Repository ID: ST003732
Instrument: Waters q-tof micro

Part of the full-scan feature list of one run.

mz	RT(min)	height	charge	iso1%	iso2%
736.546	2.68	2.6e3	1	25	-
282.279	2.70	1.7e3	1	20	-
226.218	2.70	1.5e3	-	-	-
750.565	2.70	1.4e3	-	-	-
383.401	2.70	1.7e3	1	27	-
303.305	2.70	6.0e3	1	31	-
240.231	2.70	1.7e3	-	-	-
268.264	2.71	1.6e3	-	-	-
254.247	2.71	1.5e3	1	26	-
722.534	2.74	1.0e4	1	42	11
762.567	2.74	3.0e3	1	43	-
762.558	2.74	2.2e3	1	58	-
774.571	2.82	2.0e3	-	-	-
750.565	2.83	4.7e3	1	43	16
748.550	2.87	5.7e3	1	42	-
776.576	2.89	1.6e3	-	-	-
650.478	2.90	5.8e3	1	41	-
684.505	2.92	2.0e3	-	-	-
684.495	2.92	1.9e3	1	56	23
775.569	2.94	1.9e3	-	-	-
676.493	2.94	3.5e3	1	47	-
746.532	2.96	1.9e3	-	-	-
852.550	2.98	2.2e3	-	-	-
852.559	2.98	2.0e3	-	-	-
772.547	2.98	2.9e3	1	47	-
566.461	2.98	2.5e3	1	37	-
778.579	3.01	1.8e3	-	-	-
798.563	3.03	4.1e3	1	36	-
814.525	3.04	1.4e3	-	-	-
736.548	3.04	1.6e3	-	-	-
726.509	3.05	2.0e3	1	41	-
726.515	3.06	1.8e3	-	-	-
774.563	3.06	5.3e3	1	56	-
703.506	3.06	1.4e3	-	-	-
752.519	3.08	2.0e3	-	-	-
751.565	3.09	1.7e3	-	-	-
722.536	3.10	2.3e3	1	50	-
736.527	3.11	2.1e3	-	-	-
339.289	3.14	1.5e3	-	-	-
752.524	3.15	4.9e3	1	51	22
